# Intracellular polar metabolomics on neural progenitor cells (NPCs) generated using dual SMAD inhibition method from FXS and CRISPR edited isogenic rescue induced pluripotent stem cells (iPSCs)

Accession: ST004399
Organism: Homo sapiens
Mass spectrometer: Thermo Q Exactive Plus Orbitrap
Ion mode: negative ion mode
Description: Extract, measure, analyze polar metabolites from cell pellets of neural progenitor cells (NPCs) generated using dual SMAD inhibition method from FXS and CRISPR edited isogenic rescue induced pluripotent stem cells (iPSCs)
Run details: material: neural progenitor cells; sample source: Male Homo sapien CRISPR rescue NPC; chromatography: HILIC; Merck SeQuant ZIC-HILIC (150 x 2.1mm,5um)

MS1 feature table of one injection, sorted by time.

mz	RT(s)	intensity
180.077	216	8.9e4
154.983	217	2.2e5
84.027	217	1.2e5
194.905	219	6.7e5
164.034	219	1.0e5
248.973	220	6.9e5
93.045	220	2.4e5
210.931	220	1.4e5
220.061	220	9.2e4
181.061	220	9.2e4
133.991	222	5.5e5
134.041	222	3.3e5
195.077	222	1.1e5
177.066	222	1.1e5
227.068	222	1.0e5
134.031	222	1.0e5
90.970	222	9.5e4
193.050	222	9.2e4
150.055	223	7.0e5
177.022	223	1.8e5
134.051	224	3.5e5
217.091	226	9.5e4
99.019	227	7.6e5
94.003	227	4.0e5
134.051	227	3.6e5
135.019	227	1.9e5
104.024	227	1.8e5
100.998	227	1.4e5
165.041	227	1.3e5
121.003	227	1.1e5
187.098	227	9.4e4
129.031	229	9.8e5
107.024	229	8.2e5
76.003	229	3.6e5
265.148	229	3.2e5
123.019	229	3.2e5
120.019	229	3.1e5
162.030	229	1.6e5
118.004	229	1.5e5
115.029	229	1.2e5
100.003	229	1.2e5
108.032	229	1.2e5
217.073	229	1.0e5
144.019	229	1.0e5
187.073	229	9.6e4
155.070	230	9.9e4
180.033	232	2.9e5
155.946	232	2.1e5
155.045	232	9.8e4
138.018	233	1.9e5
179.034	233	1.5e5
178.050	233	1.3e5
179.082	233	1.0e5
207.077	233	9.3e4
208.061	233	9.0e4
240.100	234	9.6e4
114.935	234	9.6e4
189.089	234	9.4e4
100.984	234	8.8e4
175.062	236	7.2e5
136.990	236	1.6e5
182.046	236	1.5e5
218.068	236	1.4e5
252.088	236	9.4e4
147.067	237	8.7e5
144.056	237	8.1e5
162.066	237	7.7e5
172.062	237	6.8e5
146.071	237	6.6e5
173.046	237	6.0e5
213.089	237	5.6e5
160.051	237	5.5e5
146.035	237	5.1e5
183.067	237	4.8e5
116.024	237	4.4e5
119.024	237	4.3e5
156.056	237	3.8e5
158.046	237	3.8e5
164.046	237	3.8e5
200.094	237	3.5e5
212.094	237	3.4e5
161.082	237	3.3e5
119.060	237	3.2e5
162.078	237	3.0e5
152.046	237	2.9e5
158.035	237	2.6e5
155.035	237	2.6e5
142.040	237	2.5e5
176.082	237	2.4e5
147.030	237	2.4e5
191.093	237	2.3e5
199.073	237	2.2e5
148.014	237	2.0e5
203.057	237	2.0e5
176.046	237	1.9e5
185.046	237	1.9e5
205.073	237	1.9e5
117.045	237	1.9e5
212.057	237	1.8e5
215.093	237	1.7e5
197.083	237	1.7e5
172.051	237	1.7e5
115.029	237	1.7e5
144.019	237	1.7e5
213.078	237	1.7e5
180.077	237	1.6e5
257.115	237	1.4e5
217.073	237	1.4e5
253.084	237	1.4e5
189.041	237	1.3e5
149.035	237	1.3e5
190.062	237	1.3e5
187.073	237	1.2e5
136.014	237	1.2e5
267.100	237	1.2e5
204.052	237	1.2e5
92.032	237	1.2e5
219.088	237	1.0e5
131.061	237	9.8e4
174.041	237	9.8e4
146.046	237	9.5e4
271.095	237	9.0e4
114.055	239	3.7e5
134.051	239	3.3e5
132.019	239	2.4e5
123.901	239	1.6e5
90.026	239	9.6e4
84.044	240	2.2e5
335.989	240	2.0e5
115.050	240	1.5e5
163.050	240	9.1e4
413.966	240	9.1e4
150.066	242	1.0e6
82.040	242	9.6e5
124.051	242	8.9e5
149.046	242	6.2e5
177.077	242	5.9e5
108.019	242	5.8e5
173.082	242	5.5e5
210.078	242	5.3e5
138.066	242	4.9e5
111.055	242	4.4e5
96.055	242	3.9e5
108.055	242	3.8e5
134.071	242	3.7e5
138.030	242	3.2e5
158.071	242	3.1e5
135.066	242	2.9e5
203.093	242	2.8e5
178.061	242	2.7e5
140.045	242	2.2e5
115.014	242	2.0e5
98.035	242	1.7e5
94.040	242	1.6e5
126.018	242	1.5e5
122.071	242	1.5e5
79.029	242	1.4e5
158.054	242	1.3e5
84.027	242	1.3e5
133.996	242	1.2e5
164.057	242	1.1e5
149.054	242	1.1e5
126.030	242	1.0e5
178.073	242	9.9e4
121.003	242	9.6e4
136.998	242	9.6e4
207.088	242	9.4e4
134.041	243	3.5e5
194.939	243	1.4e5
148.039	243	9.7e4
232.925	244	8.7e5
292.892	244	3.3e5
233.924	244	1.3e5
220.028	246	5.6e5
173.957	246	4.9e5
310.903	246	2.0e5
197.092	246	1.6e5
156.943	246	1.4e5
118.021	246	1.1e5
103.002	246	1.1e5
286.912	247	1.2e5
133.051	249	9.6e5
208.934	249	2.3e5
210.931	249	1.2e5
225.077	250	9.4e4
117.928	250	9.2e4
201.088	252	2.6e5
220.101	252	2.6e5
234.921	252	1.1e5
140.071	252	1.0e5
74.992	252	1.0e5
163.049	252	1.0e5
189.033	252	9.1e4
305.978	253	2.4e5
122.975	253	2.0e5
217.119	253	1.2e5
175.080	253	1.0e5
132.011	254	9.8e5
76.003	254	3.7e5
134.051	254	2.9e5
